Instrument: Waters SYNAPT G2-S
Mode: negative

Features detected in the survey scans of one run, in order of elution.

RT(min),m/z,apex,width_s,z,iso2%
3.41,373.151,9.1e2,5,-,-
3.41,274.070,8.7e2,5,-,-
3.41,261.008,7.0e2,8,-,-
3.41,375.167,6.8e2,20,-,-
3.41,132.049,6.6e2,6,-,-
3.41,336.041,6.5e2,5,-,-
3.41,479.085,5.1e2,9,-,-
3.41,349.167,4.7e2,14,-,-
3.41,520.187,4.2e2,12,-,-
3.41,483.053,3.4e2,12,-,-
3.43,505.137,1.3e3,4,-,-
3.43,337.999,1.1e3,9,-,-
3.43,271.156,9.9e2,5,-,-
3.43,301.166,7.4e2,8,-,-
3.43,497.136,7.0e2,6,-,-
3.43,153.092,6.6e2,6,-,-
3.43,388.004,6.2e2,9,-,-
3.43,519.116,4.8e2,6,-,-
3.43,360.147,4.8e2,15,-,-
3.43,336.859,4.4e2,49,-,-
3.43,218.905,4.3e2,34,-,-
3.45,433.208,5.3e3,4,1,-
3.45,405.214,2.5e3,6,1,-
3.45,435.224,1.7e3,8,-,-
3.45,218.049,1.7e3,10,-,-
3.45,185.082,1.5e3,6,-,-
3.45,321.156,1.2e3,6,-,-
3.45,675.086,5.0e2,9,-,-
3.45,317.197,3.4e2,12,-,-
3.47,347.172,5.5e3,7,1,-
3.47,247.155,2.8e3,6,-,-
3.47,577.123,1.8e3,10,1,-
3.47,628.243,1.4e3,6,-,-
3.47,186.113,1.3e3,4,-,-
3.47,508.224,1.2e3,6,-,-
3.47,523.126,1.1e3,7,1,-
3.47,282.134,9.5e2,8,-,-
3.47,487.130,8.7e2,7,-,-
3.47,627.104,8.0e2,7,-,-
3.47,388.016,7.5e2,16,-,-
3.47,621.086,6.5e2,7,-,-
3.47,517.099,4.6e2,8,-,-
3.48,377.146,1.9e3,7,-,-
3.48,265.144,1.5e3,6,-,-
3.48,577.121,1.4e3,12,1,-
3.48,319.141,1.3e3,4,-,-
3.48,327.109,9.8e2,8,-,-
3.48,245.139,4.9e2,17,-,-
3.48,471.165,3.6e2,7,-,-
3.48,547.144,3.3e2,8,-,-
3.51,407.100,1.5e3,5,-,-
3.51,248.096,1.5e3,6,-,-
3.51,489.106,1.1e3,4,-,-
3.51,332.118,8.3e2,17,1,-
3.51,569.126,6.2e2,8,-,-
3.51,369.193,5.7e2,6,-,-
3.51,527.051,5.1e2,13,-,-
3.51,911.332,5.0e2,6,-,-
3.51,155.023,3.6e2,20,-,-
3.51,160.040,3.3e2,16,-,-
3.53,455.191,3.0e3,8,1,-
3.53,471.092,2.8e3,5,-,-
3.53,141.092,2.7e3,5,-,-
3.53,433.115,2.7e3,5,-,-
3.53,569.060,2.7e3,5,-,-
3.53,797.396,2.6e3,6,1,-
3.53,606.261,2.4e3,8,-,-
3.53,485.171,1.6e3,8,-,-
3.53,256.155,8.6e2,6,-,-
3.53,207.064,7.7e2,6,-,-
3.53,541.033,7.7e2,11,-,-
3.53,517.161,6.9e2,7,-,-
3.53,403.200,5.8e2,11,-,-
3.53,895.196,5.6e2,4,-,-
3.53,538.082,4.3e2,6,-,-
3.55,261.134,2.8e3,4,-,-
3.55,201.113,2.7e3,7,-,-
3.55,363.166,2.3e3,7,-,-
3.55,491.120,1.5e3,6,-,-
3.55,243.124,5.9e2,7,-,-
3.55,333.157,5.4e2,4,-,-
3.55,483.119,3.4e2,5,-,-
3.56,380.175,2.9e3,5,1,-
3.56,217.144,9.5e2,4,-,-
3.56,351.005,7.3e2,8,-,-
3.56,187.097,5.2e2,11,-,-
3.56,174.956,4.6e2,19,-,-
3.56,352.826,4.6e2,12,-,-
3.58,371.081,3.0e3,4,-,-
3.58,651.159,2.1e3,5,1,-
3.58,567.045,1.8e3,4,-,-
3.58,240.124,1.7e3,4,-,-
3.58,545.063,1.7e3,5,-,-
3.58,469.076,1.7e3,3,-,-
3.58,258.134,9.0e2,3,-,-
3.58,527.287,6.4e2,4,-,-
3.58,397.079,6.1e2,9,-,-
3.58,389.146,5.4e2,4,-,-
3.58,381.160,3.6e2,8,-,-
3.60,242.140,4.3e3,4,-,-
3.60,321.156,2.6e3,10,1,-
3.60,309.146,1.1e3,5,-,-
3.60,417.213,9.8e2,6,-,-
3.60,231.124,8.3e2,5,-,-
3.60,406.209,6.7e2,6,-,-
3.60,269.176,5.4e2,7,-,-
3.60,404.177,4.7e2,8,-,-
3.60,374.173,4.5e2,4,-,-
3.60,270.829,3.3e2,17,-,-
3.60,338.164,3.2e2,5,-,-
3.61,417.178,4.8e2,10,-,-
3.63,413.146,2.4e3,4,-,-
3.63,489.068,2.2e3,4,-,-
3.63,371.172,1.4e3,6,-,-
3.63,348.149,1.2e3,7,-,-
3.63,691.160,9.9e2,4,-,-
3.63,273.171,9.4e2,5,-,-
3.63,285.171,6.9e2,10,-,-
3.63,461.109,5.7e2,7,-,-
3.63,323.059,5.0e2,19,-,-
3.63,431.100,4.7e2,8,-,-
3.63,337.040,4.3e2,28,-,-
3.63,435.130,3.3e2,16,-,-
3.63,432.197,3.2e2,14,-,-
3.65,336.149,4.5e3,11,1,-
3.65,377.146,3.8e3,6,1,-
3.65,383.172,3.7e3,5,1,-
3.65,359.135,2.4e3,5,-,-
3.65,193.035,1.4e3,6,-,-
3.65,513.072,1.2e3,54,1,-
3.65,363.076,5.9e2,20,-,-
3.65,399.129,4.9e2,8,-,-
3.65,137.024,4.5e2,6,-,-
3.65,511.055,4.1e2,8,-,-
3.65,559.140,3.5e2,19,-,-
3.65,252.087,3.4e2,7,-,-
3.65,367.788,3.4e2,11,-,-
3.67,324.156,5.0e3,4,-,-
3.67,210.077,4.7e3,5,-,-
3.67,239.129,4.0e3,5,-,-
3.67,184.098,3.1e3,5,-,-
3.67,344.118,2.6e3,10,1,-
3.67,361.151,1.2e3,5,1,-
3.67,304.048,9.6e2,5,-,-
3.67,271.155,9.6e2,10,-,-
3.67,421.162,8.5e2,24,-,-
3.67,266.107,7.7e2,8,-,-
3.67,723.115,3.5e2,16,-,-
3.67,347.135,3.4e2,20,-,-
3.67,626.145,3.4e2,11,-,-
3.69,445.078,5.7e3,5,1,-
3.69,336.074,5.2e3,5,-,-
3.69,547.076,4.1e3,6,1,-
3.69,273.077,3.2e3,5,1,-
3.69,321.011,2.3e3,27,1,-
3.69,240.124,2.2e3,6,-,-
3.69,345.156,1.5e3,9,1,-
3.69,569.059,1.2e3,4,-,-
3.69,471.092,8.1e2,8,-,-
3.69,198.113,7.3e2,5,-,-
3.69,422.151,6.4e2,7,-,-
3.69,194.082,6.1e2,12,-,-
3.69,171.138,5.3e2,6,-,-
3.69,253.016,3.3e2,9,-,-
3.71,636.177,5.7e2,5,-,-
3.71,375.167,5.2e2,10,-,-
3.71,565.028,5.1e2,8,-,-
3.71,447.131,4.5e2,5,-,-
3.73,439.102,4.2e3,4,1,-
3.73,175.097,2.1e3,4,-,-
3.73,485.108,2.0e3,4,-,-
3.73,517.044,1.5e3,4,-,-
3.73,553.041,1.5e3,4,-,-
3.73,273.040,1.3e3,4,-,-
3.73,657.020,1.1e3,4,-,-
3.73,568.000,7.8e2,4,-,-
3.73,226.030,5.7e2,22,-,-
3.73,444.193,4.5e2,7,-,-
3.75,399.166,1.5e3,6,-,-
3.75,435.224,1.1e3,8,-,-
3.75,267.124,9.1e2,15,-,-
3.75,241.108,7.5e2,6,-,-
3.76,307.133,3.1e3,7,1,-
3.76,644.176,2.6e3,4,1,-
3.76,665.283,2.4e3,4,1,-
3.76,319.139,1.3e3,4,-,-
3.76,437.949,1.0e3,6,-,-
3.76,207.012,8.3e2,18,-,-
3.76,463.088,6.3e2,25,1,-
3.76,594.291,5.4e2,4,-,-
3.76,439.160,5.0e2,5,-,-
3.76,352.021,3.6e2,14,-,-
3.78,303.992,3.7e3,5,-,-
3.78,637.143,1.4e3,18,1,-
3.78,346.133,1.3e3,12,-,-
3.78,339.990,1.3e3,5,-,-
3.78,879.218,1.2e3,5,1,-
3.78,291.091,1.0e3,22,-,-
3.78,464.067,9.9e2,5,-,-
3.78,311.148,8.3e2,4,-,-
3.78,283.119,7.3e2,7,-,-
3.78,415.197,6.8e2,4,-,-
3.78,493.172,6.6e2,4,-,-
3.78,337.039,5.3e2,15,-,-
3.78,260.873,5.1e2,3,-,-
3.78,259.027,4.7e2,11,-,-
3.78,248.989,4.0e2,21,-,-
3.78,637.183,3.6e2,10,-,-
3.78,429.176,3.5e2,16,-,-
3.78,479.117,3.3e2,7,-,-
3.80,355.104,4.9e3,3,-,-
3.80,380.175,4.9e3,11,1,-
3.80,462.052,3.7e3,5,1,-
3.80,327.108,3.4e3,4,-,-
3.80,658.180,3.2e3,4,1,-
3.80,551.073,2.5e3,5,1,-
3.80,409.141,2.3e3,4,-,-
3.80,465.063,8.8e2,4,-,-
3.80,405.177,8.5e2,11,-,-
3.80,131.049,6.1e2,4,-,-
3.80,352.003,4.5e2,20,-,-
3.80,535.111,3.5e2,23,-,-
3.81,271.061,4.5e3,5,1,-
3.81,567.042,3.0e3,5,1,14
3.81,674.151,2.4e3,4,1,-
3.81,469.077,9.0e2,4,-,-
3.81,354.946,9.0e2,5,-,-
3.81,895.191,8.3e2,5,1,-
3.81,583.013,6.8e2,5,-,-
3.81,353.034,6.1e2,25,-,-
3.81,355.953,5.7e2,6,-,-
3.81,286.989,4.4e2,5,-,-
3.81,509.168,4.1e2,4,-,-
3.81,559.117,3.3e2,9,-,-
3.83,379.213,5.5e3,5,1,-
3.83,644.176,3.0e3,5,-,-
3.83,547.146,2.7e3,5,1,-
3.83,193.035,1.7e3,6,-,-
3.83,272.054,1.6e3,5,-,-
3.83,334.024,9.5e2,6,-,-
3.83,227.129,7.3e2,5,-,-
3.83,381.178,6.3e2,20,-,-
3.83,367.213,5.3e2,5,-,-
3.83,477.144,4.7e2,7,-,-
3.83,213.112,3.3e2,12,-,-
3.85,269.140,1.7e3,5,-,-
3.85,425.144,1.1e3,5,-,-
3.85,455.076,9.5e2,5,-,-
3.85,866.220,6.9e2,7,-,-
3.85,273.171,6.0e2,9,-,-
3.85,240.125,4.3e2,9,-,-
3.85,377.149,4.0e2,11,-,-
3.88,439.102,5.5e3,5,1,12
3.88,175.024,4.9e3,7,-,-
3.88,485.107,4.6e3,5,1,-
3.88,242.140,4.3e3,6,1,-
3.88,553.042,3.2e3,5,1,-
3.88,113.024,2.9e3,6,-,-
3.88,517.045,2.4e3,5,-,-
3.88,241.087,2.0e3,5,-,-
3.88,977.179,1.6e3,5,-,-
3.88,873.205,1.6e3,5,-,-
3.88,351.007,1.3e3,7,-,-
3.88,657.019,1.2e3,5,1,-
3.88,567.999,1.1e3,5,-,-
3.88,399.108,9.2e2,5,-,-
3.88,355.120,8.9e2,5,-,-
3.88,569.007,7.6e2,5,-,-
3.88,672.991,7.0e2,5,-,-
3.88,361.189,4.5e2,6,-,-
3.88,121.029,3.9e2,7,-,-
3.88,475.080,3.9e2,7,-,-
3.88,135.045,3.6e2,16,-,-
3.88,289.004,3.6e2,25,-,-
3.88,429.218,3.6e2,10,-,-
3.89,531.082,3.1e3,5,-,-
3.89,303.218,1.1e3,5,-,-
3.89,651.003,1.1e3,6,-,-
3.89,243.124,1.1e3,8,-,-
3.89,516.038,8.8e2,6,-,-
3.89,559.047,8.1e2,13,-,-
3.89,553.067,8.1e2,8,-,-
3.89,993.152,7.7e2,5,-,-
3.89,455.097,7.3e2,5,-,-
3.89,526.234,5.4e2,7,-,-
3.89,363.165,3.5e2,7,-,-
3.91,245.139,2.6e3,5,1,-
3.91,447.130,2.6e3,4,-,-
3.91,294.138,9.0e2,13,-,-
3.91,801.303,5.9e2,5,-,-
3.91,450.181,4.8e2,5,-,-
3.91,350.148,3.4e2,6,-,-
3.93,401.182,5.5e3,6,1,-
3.93,348.149,5.1e3,8,-,-
3.93,256.155,4.3e3,4,-,-
3.93,109.029,3.0e3,56,-,-
3.93,186.113,3.0e3,5,1,-
3.93,387.203,3.0e3,4,1,-
3.93,193.035,2.2e3,5,-,-
3.93,135.008,1.8e3,51,-,-
3.93,451.158,8.9e2,3,-,-
3.93,359.135,8.2e2,4,-,-
3.93,375.108,4.1e2,4,-,-
3.95,447.094,2.3e3,5,-,-
3.95,374.090,2.3e3,4,-,-
3.95,449.146,1.6e3,4,-,-
3.95,287.150,1.4e3,6,-,-
3.95,322.126,8.3e2,3,-,-
3.95,521.131,4.4e2,5,-,-
3.95,345.171,4.2e2,4,-,-
3.95,322.133,4.1e2,29,-,-
3.95,270.829,3.4e2,24,-,-
3.96,285.182,3.5e3,4,-,-
3.96,403.196,1.2e3,7,-,-
3.96,241.051,5.5e2,13,-,-
3.96,255.125,4.3e2,4,-,-
3.96,491.084,3.7e2,5,-,-
3.96,401.038,3.4e2,13,-,-
3.98,351.000,2.4e3,23,-,-
3.98,347.135,1.9e3,5,-,-
3.98,671.219,9.8e2,4,-,-
3.98,463.084,5.8e2,16,-,-
3.98,483.055,5.6e2,4,-,-
3.98,491.122,3.5e2,12,-,-
3.98,345.118,3.5e2,9,-,-
3.98,271.024,3.3e2,7,-,-
4.00,461.073,3.5e3,5,-,-
4.00,282.135,2.5e3,4,-,-
4.00,603.067,2.2e3,5,1,-
4.00,251.129,2.1e3,4,-,-
4.00,180.912,1.5e3,11,-,-
4.00,199.097,1.0e3,4,-,-
4.00,625.051,8.8e2,4,-,-
4.00,411.078,8.5e2,4,-,-
4.00,329.067,7.3e2,5,-,-
4.00,247.155,6.3e2,8,-,-
4.00,232.875,5.8e2,12,-,-
4.00,393.073,4.8e2,25,-,-
4.00,218.905,3.8e2,29,-,-
4.00,527.084,3.7e2,4,-,-
4.01,503.120,5.4e3,5,1,-
4.01,591.174,3.0e3,6,1,-
4.01,418.210,1.8e3,5,-,-
4.01,457.115,1.2e3,6,-,-
4.01,349.187,8.8e2,6,-,-
4.01,299.057,6.0e2,21,-,-
4.01,315.192,4.8e2,5,-,-
4.01,391.196,4.5e2,6,-,-
4.01,493.091,4.1e2,5,-,-
4.01,110.032,3.5e2,34,-,-
4.01,315.103,3.5e2,20,-,-
4.03,256.155,4.3e3,5,1,-
4.03,475.089,2.3e3,6,1,-
4.03,347.172,2.0e3,6,-,-
4.03,270.135,1.3e3,5,-,-
4.03,297.098,1.2e3,4,-,-
4.03,174.956,8.7e2,11,-,-
4.03,342.239,8.4e2,5,-,-
4.03,431.191,5.1e2,11,-,-
4.03,446.202,4.7e2,6,-,-
4.03,297.172,4.5e2,11,-,-
4.03,473.077,4.1e2,7,-,-
4.03,283.155,3.6e2,14,-,-
4.03,431.099,3.4e2,10,-,-
4.03,441.178,3.3e2,19,-,-
4.06,276.088,2.1e3,4,-,-
4.06,167.071,1.6e3,4,-,-
4.06,215.129,1.2e3,5,-,-
4.06,266.140,1.1e3,6,-,-
4.06,240.125,7.6e2,6,-,-
4.06,316.121,4.8e2,5,-,-
4.06,404.176,3.8e2,10,-,-
4.08,465.199,4.7e3,5,1,-
4.08,323.012,2.9e3,7,-,-
4.08,373.151,2.4e3,7,-,-
4.08,337.977,1.6e3,4,1,-
4.08,271.050,1.4e3,7,-,-
4.08,413.150,1.3e3,4,-,-
4.08,234.974,1.3e3,20,-,-
4.08,287.186,1.2e3,5,-,-
4.08,351.012,1.1e3,10,-,-
4.08,361.188,8.6e2,5,-,-
4.08,260.990,7.0e2,19,-,-
4.08,400.199,5.5e2,5,-,-
4.08,383.139,4.8e2,6,-,-
4.08,360.968,4.4e2,4,-,-
4.08,255.159,4.2e2,9,-,-
4.09,170.082,3.6e3,4,-,-
4.09,169.087,3.1e3,7,-,-
4.09,307.047,2.6e3,5,-,-
4.09,447.131,2.0e3,6,-,-
4.09,461.110,1.4e3,7,1,-
4.09,225.053,1.4e3,7,-,-
4.09,218.086,1.2e3,4,-,-
4.09,329.029,1.1e3,6,-,-
4.09,344.996,1.1e3,8,-,-
4.09,247.839,8.9e2,29,-,-
4.09,420.980,8.2e2,4,-,-
4.09,577.157,7.8e2,6,-,-
4.09,419.166,7.7e2,4,-,-
